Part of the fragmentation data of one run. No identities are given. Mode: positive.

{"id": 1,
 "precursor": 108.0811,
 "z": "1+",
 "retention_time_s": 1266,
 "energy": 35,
 "mass_to_charge": [56.9910, 59.0795, 79.0876, 108.0812],
 "ab": [21, 25, 25, 999]}

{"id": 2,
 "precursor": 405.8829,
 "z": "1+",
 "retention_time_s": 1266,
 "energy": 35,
 "mass_to_charge": [51.9944, 53.0162, 60.0003, 62.9118, 63.9042, 145.0265, 226.9914, 227.0033, 268.9083, 291.9369, 294.8876, 338.8775, 364.8588],
 "ab": [324, 344, 317, 337, 310, 334, 432, 552, 999, 332, 986, 560, 440]}

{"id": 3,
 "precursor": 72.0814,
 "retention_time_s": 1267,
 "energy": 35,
 "mass_to_charge": [55.0550, 56.0503, 57.0581, 72.0815],
 "ab": [186, 8, 71, 999]}

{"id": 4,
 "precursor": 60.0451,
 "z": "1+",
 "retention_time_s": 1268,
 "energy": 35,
 "mass_to_charge": [60.0452, 60.0815],
 "ab": [999, 11]}

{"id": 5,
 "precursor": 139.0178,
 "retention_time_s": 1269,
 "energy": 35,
 "mass_to_charge": [51.9352, 55.0236, 56.9656, 71.1015, 75.8976, 96.0813, 101.1117, 111.1150, 134.0129],
 "ab": [82, 94, 999, 79, 94, 92, 89, 98, 232]}

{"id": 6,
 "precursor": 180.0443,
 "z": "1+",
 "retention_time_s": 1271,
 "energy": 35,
 "mass_to_charge": [56.9656, 97.9919, 116.0022, 134.0126, 152.0231, 156.9869, 157.0285, 174.9849, 174.9973],
 "ab": [270, 154, 425, 999, 307, 342, 122, 564, 92]}

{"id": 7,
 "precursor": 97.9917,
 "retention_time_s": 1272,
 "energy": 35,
 "mass_to_charge": [56.9656],
 "ab": [999]}

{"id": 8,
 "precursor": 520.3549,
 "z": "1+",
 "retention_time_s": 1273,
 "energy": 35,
 "mass_to_charge": [52.8952, 93.0659, 109.9719, 130.8407, 170.9861, 227.0008, 251.0468, 307.1096, 326.9453, 363.1728, 419.2339, 475.2995],
 "ab": [414, 372, 321, 325, 364, 441, 894, 783, 410, 753, 999, 569]}

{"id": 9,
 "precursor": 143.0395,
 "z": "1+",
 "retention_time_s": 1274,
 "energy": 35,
 "mass_to_charge": [95.0496, 97.0081, 100.1125, 120.0238, 138.0344, 143.0396],
 "ab": [45, 179, 60, 999, 126, 58]}

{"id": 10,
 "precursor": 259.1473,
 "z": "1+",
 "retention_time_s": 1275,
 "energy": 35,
 "mass_to_charge": [87.1097, 144.9276, 217.1591, 230.9327, 246.8350],
 "ab": [614, 999, 677, 702, 535]}

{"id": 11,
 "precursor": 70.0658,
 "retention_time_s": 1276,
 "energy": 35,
 "mass_to_charge": [53.0394, 68.0502, 70.0658],
 "ab": [98, 24, 999]}

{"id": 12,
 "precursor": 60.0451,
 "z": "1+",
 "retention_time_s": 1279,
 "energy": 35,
 "mass_to_charge": [60.0452, 60.0816],
 "ab": [999, 11]}

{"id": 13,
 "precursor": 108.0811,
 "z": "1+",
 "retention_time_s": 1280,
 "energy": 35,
 "mass_to_charge": [67.0549, 108.0811],
 "ab": [28, 999]}

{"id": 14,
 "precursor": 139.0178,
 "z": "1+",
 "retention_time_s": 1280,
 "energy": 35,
 "mass_to_charge": [56.9656, 70.0052, 73.0062, 73.0425, 97.9916, 98.0970, 116.0024, 134.0126],
 "ab": [999, 91, 111, 80, 182, 94, 163, 214]}

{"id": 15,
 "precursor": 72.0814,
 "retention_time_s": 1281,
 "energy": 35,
 "mass_to_charge": [55.0550, 57.0581, 72.0815],
 "ab": [195, 62, 999]}

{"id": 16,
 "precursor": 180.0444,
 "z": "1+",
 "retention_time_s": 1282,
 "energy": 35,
 "mass_to_charge": [56.9656, 97.9918, 116.0022, 134.0126, 139.0178, 152.0231, 156.9870, 157.0288, 174.9850, 174.9974],
 "ab": [360, 149, 422, 999, 42, 268, 406, 100, 684, 137]}

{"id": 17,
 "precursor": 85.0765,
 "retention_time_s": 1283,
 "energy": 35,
 "mass_to_charge": [58.0659, 63.8925, 68.0502, 85.0766],
 "ab": [258, 11, 113, 999]}

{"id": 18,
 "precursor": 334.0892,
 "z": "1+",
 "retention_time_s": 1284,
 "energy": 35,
 "mass_to_charge": [128.9539, 216.9846, 270.0475, 286.0425, 288.0575, 304.0521, 306.0681, 308.8835, 310.9150, 311.0420, 311.0740],
 "ab": [221, 54, 55, 77, 999, 80, 754, 45, 371, 40, 142]}

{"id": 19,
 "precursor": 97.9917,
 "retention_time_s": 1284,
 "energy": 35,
 "mass_to_charge": [56.9656],
 "ab": [999]}

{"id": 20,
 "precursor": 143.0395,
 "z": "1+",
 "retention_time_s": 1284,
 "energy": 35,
 "mass_to_charge": [95.0496, 97.0080, 100.1126, 120.0238, 138.0345, 143.0397],
 "ab": [50, 171, 53, 999, 139, 80]}

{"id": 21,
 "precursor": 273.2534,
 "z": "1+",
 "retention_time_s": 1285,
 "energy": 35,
 "mass_to_charge": [70.0127, 128.9536, 150.9789, 170.1536, 175.8272, 204.2270, 226.9328, 228.1959, 244.9438],
 "ab": [259, 999, 229, 265, 267, 310, 618, 489, 630]}

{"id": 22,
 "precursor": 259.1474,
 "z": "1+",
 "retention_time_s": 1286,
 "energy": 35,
 "mass_to_charge": [82.9894, 111.0793, 111.1302, 122.1523, 124.0774, 143.0006, 144.9275, 212.9539, 217.1586, 230.9327],
 "ab": [454, 460, 434, 483, 455, 553, 601, 513, 999, 762]}

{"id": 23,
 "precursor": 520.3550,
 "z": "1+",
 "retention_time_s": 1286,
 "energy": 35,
 "mass_to_charge": [57.0708, 62.0733, 171.0948, 191.1756, 219.8105, 219.8456, 251.0469, 278.9389, 307.1097, 363.1720, 419.3669, 475.2990],
 "ab": [359, 269, 314, 282, 280, 999, 724, 278, 449, 883, 263, 446]}

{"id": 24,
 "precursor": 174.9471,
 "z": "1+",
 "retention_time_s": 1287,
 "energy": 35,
 "mass_to_charge": [51.0571, 60.0564, 62.9757, 70.0658, 116.0711, 151.9775, 174.9473],
 "ab": [27, 36, 25, 36, 35, 41, 999]}

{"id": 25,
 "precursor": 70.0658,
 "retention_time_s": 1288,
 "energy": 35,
 "mass_to_charge": [53.0394, 68.0502, 70.0658],
 "ab": [86, 13, 999]}

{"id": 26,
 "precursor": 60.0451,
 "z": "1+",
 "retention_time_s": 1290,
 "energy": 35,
 "mass_to_charge": [60.0451, 60.0815],
 "ab": [999, 11]}

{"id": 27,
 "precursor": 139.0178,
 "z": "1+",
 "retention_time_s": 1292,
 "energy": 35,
 "mass_to_charge": [56.9656, 83.0252, 97.9919, 116.0023, 134.0126],
 "ab": [999, 96, 216, 155, 185]}

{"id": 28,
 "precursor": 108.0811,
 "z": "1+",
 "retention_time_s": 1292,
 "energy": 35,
 "mass_to_charge": [50.9138, 97.1277, 108.0812],
 "ab": [19, 20, 999]}

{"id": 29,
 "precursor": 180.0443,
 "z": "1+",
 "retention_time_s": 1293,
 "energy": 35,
 "mass_to_charge": [56.9656, 97.9917, 116.0022, 134.0125, 152.0230, 156.9868, 157.0283, 174.9850, 174.9972],
 "ab": [278, 132, 431, 999, 263, 404, 112, 645, 127]}

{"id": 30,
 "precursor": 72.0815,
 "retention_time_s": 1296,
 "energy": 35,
 "mass_to_charge": [55.0550, 57.0581, 72.0815],
 "ab": [220, 65, 999]}

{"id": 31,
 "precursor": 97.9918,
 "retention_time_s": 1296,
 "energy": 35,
 "mass_to_charge": [56.9656],
 "ab": [999]}

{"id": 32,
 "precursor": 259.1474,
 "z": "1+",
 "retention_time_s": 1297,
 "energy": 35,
 "mass_to_charge": [66.9713, 71.0408, 91.0146, 111.1138, 139.0267, 144.9272, 181.8518, 203.8759, 217.1585, 230.9642, 236.8992, 236.9488],
 "ab": [656, 706, 635, 640, 684, 999, 710, 640, 887, 707, 735, 945]}

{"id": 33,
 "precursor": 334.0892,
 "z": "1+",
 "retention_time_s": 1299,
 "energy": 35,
 "mass_to_charge": [128.9536, 216.9843, 225.8012, 246.0117, 264.0214, 286.0422, 288.0576, 292.9043, 304.0521, 306.0680, 308.8860, 310.9146, 311.0742, 329.0839],
 "ab": [247, 46, 64, 43, 59, 109, 999, 88, 80, 850, 57, 382, 94, 71]}

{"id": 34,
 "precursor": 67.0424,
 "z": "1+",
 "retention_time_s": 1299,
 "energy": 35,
 "mass_to_charge": [54.9439, 59.6120, 63.8692, 64.3464, 67.0423],
 "ab": [370, 451, 472, 405, 999]}

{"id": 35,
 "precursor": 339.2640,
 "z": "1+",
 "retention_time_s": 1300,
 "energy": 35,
 "mass_to_charge": [57.0706, 69.0706, 71.0861, 128.9538, 161.0960, 203.1068, 217.1592, 220.1333, 234.1851, 272.8640, 276.1958, 294.9118, 312.8558, 315.9229],
 "ab": [113, 107, 77, 82, 332, 115, 114, 243, 375, 118, 999, 314, 134, 118]}

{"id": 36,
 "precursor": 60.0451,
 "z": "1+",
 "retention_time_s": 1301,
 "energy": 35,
 "mass_to_charge": [60.0452, 60.0815],
 "ab": [999, 10]}

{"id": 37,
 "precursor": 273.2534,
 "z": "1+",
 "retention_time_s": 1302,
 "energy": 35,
 "mass_to_charge": [52.9078, 56.9296, 60.9425, 63.9279, 109.1017, 128.9536, 153.1854, 226.9330, 244.9435, 248.9153, 250.8823, 250.9474, 258.2279],
 "ab": [221, 224, 210, 249, 259, 999, 243, 673, 913, 236, 378, 411, 243]}

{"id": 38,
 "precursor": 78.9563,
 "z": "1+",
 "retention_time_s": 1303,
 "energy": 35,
 "mass_to_charge": [50.1374, 61.0114, 63.9985, 68.2653, 75.0748, 78.9565],
 "ab": [428, 555, 881, 333, 349, 999]}

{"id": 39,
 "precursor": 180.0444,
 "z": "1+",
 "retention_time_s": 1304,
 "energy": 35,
 "mass_to_charge": [56.9656, 97.9918, 116.0023, 134.0126, 152.0231, 156.9868, 157.0288, 174.9850, 174.9975],
 "ab": [284, 143, 428, 999, 285, 421, 95, 675, 144]}

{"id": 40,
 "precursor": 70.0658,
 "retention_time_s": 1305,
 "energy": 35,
 "mass_to_charge": [53.0394, 68.0502, 70.0658],
 "ab": [92, 24, 999]}

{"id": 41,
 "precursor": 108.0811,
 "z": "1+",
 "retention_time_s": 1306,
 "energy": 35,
 "mass_to_charge": [54.2112, 56.8223, 66.5693, 69.1857, 69.2172, 69.2456, 72.7744, 75.4887, 86.3232, 99.2113, 108.0812],
 "ab": [26, 27, 23, 23, 24, 30, 28, 25, 36, 33, 999]}

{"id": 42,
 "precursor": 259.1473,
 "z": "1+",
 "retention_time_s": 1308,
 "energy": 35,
 "mass_to_charge": [57.0707, 86.9208, 86.9305, 130.0727, 144.9277, 162.8104, 224.9752, 234.2900, 250.9474],
 "ab": [984, 840, 677, 679, 999, 892, 673, 708, 794]}

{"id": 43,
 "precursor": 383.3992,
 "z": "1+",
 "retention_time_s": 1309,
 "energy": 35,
 "mass_to_charge": [62.0087, 226.9949, 236.2744, 265.8816],
 "ab": [631, 999, 699, 812]}

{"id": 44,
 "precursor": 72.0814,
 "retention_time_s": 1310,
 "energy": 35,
 "mass_to_charge": [55.0551, 57.0581, 72.0815],
 "ab": [205, 64, 999]}

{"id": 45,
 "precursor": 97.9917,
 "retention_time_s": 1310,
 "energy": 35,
 "mass_to_charge": [56.9656],
 "ab": [999]}

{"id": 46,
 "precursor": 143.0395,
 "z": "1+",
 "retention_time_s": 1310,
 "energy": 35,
 "mass_to_charge": [97.0080, 100.1125, 120.0238, 138.0342, 143.0398],
 "ab": [191, 73, 999, 134, 65]}

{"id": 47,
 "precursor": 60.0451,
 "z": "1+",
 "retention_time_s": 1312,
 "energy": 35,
 "mass_to_charge": [60.0452, 60.0816],
 "ab": [999, 10]}

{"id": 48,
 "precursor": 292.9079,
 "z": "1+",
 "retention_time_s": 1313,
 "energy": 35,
 "mass_to_charge": [128.9537, 158.0368, 166.8626, 226.9362, 241.7702, 266.9287, 288.0575, 292.9066],
 "ab": [999, 42, 40, 97, 42, 49, 149, 198]}

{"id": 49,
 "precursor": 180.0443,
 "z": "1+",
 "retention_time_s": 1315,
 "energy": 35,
 "mass_to_charge": [56.9656, 97.9918, 116.0022, 134.0126, 152.0230, 156.9869, 157.0287, 174.9850, 174.9976],
 "ab": [284, 158, 481, 999, 276, 433, 86, 703, 141]}

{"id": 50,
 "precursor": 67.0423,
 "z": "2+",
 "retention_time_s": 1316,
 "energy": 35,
 "mass_to_charge": [50.2764, 52.3132, 60.8919, 61.6632, 67.0424, 75.4981, 100.0512, 111.5198, 113.4348, 113.8544, 118.1741],
 "ab": [453, 509, 482, 501, 999, 605, 582, 561, 657, 572, 557]}

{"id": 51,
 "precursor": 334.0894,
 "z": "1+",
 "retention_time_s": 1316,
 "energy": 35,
 "mass_to_charge": [128.9536, 202.8811, 216.9842, 226.9808, 270.0478, 286.0429, 288.0574, 292.9041, 304.0510, 306.0681, 308.8842, 310.9148, 311.0736, 329.0846],
 "ab": [320, 53, 52, 56, 59, 68, 999, 79, 56, 801, 62, 345, 116, 73]}

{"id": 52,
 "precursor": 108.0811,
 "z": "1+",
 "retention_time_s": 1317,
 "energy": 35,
 "mass_to_charge": [54.9667, 58.0592, 58.9737, 61.0498, 108.0811],
 "ab": [23, 27, 24, 23, 999]}

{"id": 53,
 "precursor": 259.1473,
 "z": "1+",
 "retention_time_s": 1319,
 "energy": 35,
 "mass_to_charge": [68.9830, 79.9866, 144.9279, 167.0772, 176.9797, 189.2223, 204.9633, 206.0507, 217.1590, 230.9337],
 "ab": [322, 348, 999, 337, 390, 293, 321, 386, 780, 502]}

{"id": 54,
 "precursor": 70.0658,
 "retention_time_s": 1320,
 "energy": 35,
 "mass_to_charge": [53.0394, 68.0501, 70.0658],
 "ab": [95, 19, 999]}

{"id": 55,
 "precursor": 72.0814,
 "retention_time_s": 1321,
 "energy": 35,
 "mass_to_charge": [55.0550, 57.0581, 72.0815],
 "ab": [201, 75, 999]}

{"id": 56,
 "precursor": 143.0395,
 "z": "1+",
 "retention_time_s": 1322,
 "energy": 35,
 "mass_to_charge": [95.0496, 97.0082, 100.1124, 105.0452, 120.0238, 138.0341, 143.0395],
 "ab": [56, 157, 46, 44, 999, 135, 48]}

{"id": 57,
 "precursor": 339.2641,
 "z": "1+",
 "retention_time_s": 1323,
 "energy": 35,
 "mass_to_charge": [57.0707, 83.0862, 128.9537, 161.0959, 203.1069, 218.1129, 218.1258, 220.1331, 234.1851, 272.8637, 276.1957, 294.9126, 312.8574, 312.9102],
 "ab": [126, 87, 132, 465, 179, 220, 142, 284, 449, 96, 999, 314, 238, 126]}

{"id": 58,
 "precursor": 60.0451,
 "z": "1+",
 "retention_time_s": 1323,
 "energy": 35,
 "mass_to_charge": [60.0451, 60.0815],
 "ab": [999, 11]}

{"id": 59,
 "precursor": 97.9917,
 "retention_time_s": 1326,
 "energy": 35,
 "mass_to_charge": [56.9656],
 "ab": [999]}

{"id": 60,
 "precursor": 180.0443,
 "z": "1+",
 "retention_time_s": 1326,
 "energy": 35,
 "mass_to_charge": [56.9656, 97.9918, 116.0021, 134.0126, 152.0231, 156.9869, 157.0285, 174.9849, 174.9978],
 "ab": [329, 155, 385, 999, 269, 369, 97, 645, 132]}

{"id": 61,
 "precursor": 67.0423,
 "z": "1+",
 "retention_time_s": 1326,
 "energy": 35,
 "mass_to_charge": [50.0475, 57.0317, 63.7219, 67.0424],
 "ab": [550, 620, 749, 999]}

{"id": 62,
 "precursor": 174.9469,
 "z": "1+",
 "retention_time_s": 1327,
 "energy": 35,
 "mass_to_charge": [64.0311, 70.0658, 75.0903, 78.9503, 94.9400, 119.0860, 126.8866, 133.1013, 140.9725, 174.9472],
 "ab": [31, 42, 28, 30, 31, 63, 30, 41, 34, 999]}

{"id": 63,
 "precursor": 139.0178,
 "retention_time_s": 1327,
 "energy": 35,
 "mass_to_charge": [54.9134, 56.9656, 79.9224, 97.9919, 116.0022, 131.0912, 134.0127],
 "ab": [81, 999, 77, 173, 103, 85, 201]}

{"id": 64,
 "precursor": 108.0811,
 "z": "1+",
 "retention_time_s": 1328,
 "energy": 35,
 "mass_to_charge": [63.7658, 66.4075, 69.0810, 69.2109, 72.1680, 72.1905, 75.3619, 78.4044, 81.4603, 82.3711, 94.7454, 99.5816, 108.0812],
 "ab": [27, 38, 25, 27, 42, 31, 29, 24, 25, 34, 30, 25, 999]}

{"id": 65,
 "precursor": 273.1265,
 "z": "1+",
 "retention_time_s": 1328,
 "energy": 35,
 "mass_to_charge": [79.0082, 128.9536, 150.9976, 155.1794, 191.7771, 210.9622, 215.1656, 220.9562, 226.9332, 228.1957, 244.9443],
 "ab": [111, 461, 119, 84, 88, 102, 999, 180, 309, 152, 405]}

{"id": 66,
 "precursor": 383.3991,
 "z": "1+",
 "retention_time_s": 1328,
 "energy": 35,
 "mass_to_charge": [133.1196, 134.1101, 156.8605, 173.8471, 283.1996, 350.8730],
 "ab": [942, 721, 788, 925, 999, 755]}

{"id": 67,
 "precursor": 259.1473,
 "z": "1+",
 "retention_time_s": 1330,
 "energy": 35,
 "mass_to_charge": [50.0190, 63.0542, 66.9341, 75.9380, 82.9296, 91.9653, 144.9275, 199.2315, 203.8082, 230.9330],
 "ab": [315, 371, 522, 440, 456, 374, 999, 421, 358, 512]}

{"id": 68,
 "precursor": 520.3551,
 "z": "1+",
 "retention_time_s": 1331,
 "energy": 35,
 "mass_to_charge": [61.9269, 103.9569, 136.0333, 176.2159, 236.2290, 251.0472, 262.8152, 307.1094, 363.1720, 419.2346, 520.3557],
 "ab": [326, 338, 342, 349, 375, 755, 464, 656, 999, 569, 630]}

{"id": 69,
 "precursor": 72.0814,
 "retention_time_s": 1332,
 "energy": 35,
 "mass_to_charge": [55.0551, 57.0581, 72.0815],
 "ab": [184, 66, 999]}

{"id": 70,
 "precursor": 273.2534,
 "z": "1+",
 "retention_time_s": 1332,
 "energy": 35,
 "mass_to_charge": [51.9029, 53.0349, 66.9492, 92.9452, 128.9537, 138.8876, 225.1666, 226.9338, 228.1955, 244.9439],
 "ab": [183, 185, 190, 202, 999, 218, 291, 916, 353, 616]}

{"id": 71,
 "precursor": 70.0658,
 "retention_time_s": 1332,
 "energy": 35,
 "mass_to_charge": [53.0394, 68.0502, 70.0658],
 "ab": [94, 17, 999]}

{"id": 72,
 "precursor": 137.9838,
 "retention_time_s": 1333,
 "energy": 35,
 "mass_to_charge": [71.9725, 73.9551, 96.9578],
 "ab": [608, 647, 999]}

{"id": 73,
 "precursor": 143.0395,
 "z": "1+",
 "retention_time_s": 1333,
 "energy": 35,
 "mass_to_charge": [95.0498, 97.0082, 100.1126, 120.0239, 138.0341, 143.0397],
 "ab": [43, 179, 45, 999, 100, 56]}

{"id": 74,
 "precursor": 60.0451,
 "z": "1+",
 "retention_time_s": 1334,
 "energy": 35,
 "mass_to_charge": [60.0452, 60.0816],
 "ab": [999, 11]}

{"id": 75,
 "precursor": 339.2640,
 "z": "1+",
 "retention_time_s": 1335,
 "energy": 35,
 "mass_to_charge": [57.0707, 128.9536, 161.0964, 203.1063, 215.7544, 215.7672, 220.1330, 234.1849, 272.8642, 276.1958, 294.9122, 312.8558, 312.9102, 322.3182],
 "ab": [89, 122, 482, 89, 378, 143, 240, 387, 149, 999, 382, 168, 142, 108]}

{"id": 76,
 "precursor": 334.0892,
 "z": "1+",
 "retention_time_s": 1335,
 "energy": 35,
 "mass_to_charge": [128.9539, 216.9842, 222.8357, 222.9121, 234.9947, 286.0423, 288.0575, 292.9044, 304.0518, 306.0681, 308.8845, 310.9155, 311.0735, 329.0851],
 "ab": [366, 71, 89, 55, 55, 136, 999, 69, 100, 859, 89, 339, 145, 52]}

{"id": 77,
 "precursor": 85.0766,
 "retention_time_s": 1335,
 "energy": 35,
 "mass_to_charge": [58.0659, 66.0438, 67.0525, 68.0503, 85.0767],
 "ab": [203, 9, 8, 76, 999]}

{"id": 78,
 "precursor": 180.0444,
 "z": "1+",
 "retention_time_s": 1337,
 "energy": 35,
 "mass_to_charge": [56.9656, 97.9916, 116.0022, 134.0126, 152.0231, 156.9868, 157.0285, 174.9850, 174.9975],
 "ab": [313, 118, 506, 999, 280, 388, 120, 788, 126]}

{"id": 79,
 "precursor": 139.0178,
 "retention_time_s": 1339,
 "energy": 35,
 "mass_to_charge": [56.9656, 82.9706, 90.0703, 97.9921, 100.8968, 116.0026, 121.0408, 130.9677, 134.0129],
 "ab": [999, 87, 96, 132, 88, 269, 93, 84, 295]}

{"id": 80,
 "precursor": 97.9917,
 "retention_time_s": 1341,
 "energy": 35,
 "mass_to_charge": [56.9656],
 "ab": [999]}

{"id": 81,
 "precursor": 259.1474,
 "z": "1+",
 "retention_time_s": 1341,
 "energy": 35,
 "mass_to_charge": [63.9053, 95.8664, 123.8779, 144.9274, 170.9261, 182.2293, 217.1590, 235.9507],
 "ab": [625, 690, 583, 951, 647, 694, 999, 710]}

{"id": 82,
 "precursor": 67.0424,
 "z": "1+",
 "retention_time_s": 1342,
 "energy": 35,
 "mass_to_charge": [65.9781, 67.0298, 67.0379, 67.0424],
 "ab": [635, 999, 860, 627]}

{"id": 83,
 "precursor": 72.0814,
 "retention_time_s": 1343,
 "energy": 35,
 "mass_to_charge": [55.0551, 57.0581, 72.0815],
 "ab": [204, 63, 999]}

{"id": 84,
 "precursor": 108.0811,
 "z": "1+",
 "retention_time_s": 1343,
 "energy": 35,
 "mass_to_charge": [53.9852, 78.8933, 99.9667, 108.0812],
 "ab": [24, 42, 28, 999]}

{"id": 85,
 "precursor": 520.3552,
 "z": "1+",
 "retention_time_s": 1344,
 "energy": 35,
 "mass_to_charge": [66.0951, 92.8725, 128.9541, 170.1657, 251.0474, 254.2039, 307.1106, 325.9650, 363.1720, 419.2349, 465.0699, 468.4799, 475.2992],
 "ab": [379, 387, 517, 347, 999, 351, 526, 338, 563, 620, 438, 391, 494]}

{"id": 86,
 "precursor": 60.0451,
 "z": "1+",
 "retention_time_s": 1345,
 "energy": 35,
 "mass_to_charge": [60.0452, 60.0815],
 "ab": [999, 11]}

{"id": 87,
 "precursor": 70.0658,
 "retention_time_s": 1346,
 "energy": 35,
 "mass_to_charge": [53.0394, 68.0501, 70.0659],
 "ab": [91, 16, 999]}

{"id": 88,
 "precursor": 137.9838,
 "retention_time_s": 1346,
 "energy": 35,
 "mass_to_charge": [93.0835, 96.9577, 114.9682],
 "ab": [527, 999, 818]}

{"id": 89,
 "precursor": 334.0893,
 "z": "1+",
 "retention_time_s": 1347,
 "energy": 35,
 "mass_to_charge": [128.9536, 218.7534, 222.9109, 246.0113, 252.1818, 286.0419, 288.0575, 292.9041, 304.0529, 306.0680, 308.8854, 310.9154, 311.0731, 329.0847],
 "ab": [349, 194, 61, 51, 55, 87, 999, 80, 85, 870, 103, 295, 87, 100]}

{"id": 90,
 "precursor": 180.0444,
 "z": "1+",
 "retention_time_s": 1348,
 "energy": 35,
 "mass_to_charge": [56.9656, 97.9918, 116.0023, 134.0127, 152.0232, 156.9870, 157.0286, 174.9851, 174.9976],
 "ab": [268, 152, 371, 999, 259, 359, 105, 641, 104]}

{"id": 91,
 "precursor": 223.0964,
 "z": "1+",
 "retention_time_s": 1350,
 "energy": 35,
 "mass_to_charge": [54.0171, 69.0680, 144.9270, 149.0237, 164.9211, 170.9255, 177.0546, 188.9359, 196.9379, 196.9661, 203.7623, 211.9528, 214.9485, 216.2243],
 "ab": [64, 70, 86, 477, 96, 999, 130, 777, 951, 125, 81, 74, 156, 71]}

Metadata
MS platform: Q Exactive
Method: HILIC positive mode DDA
Treatment: 13C7,15N-labelled homarine
Material: marine particulate matter on filter
Time: 24 hours
Dose: 90 nM
Latitude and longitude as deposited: 48.15 N, 123.01 W
Setting: Puget Sound seawater, 8 m depth, summer
Study: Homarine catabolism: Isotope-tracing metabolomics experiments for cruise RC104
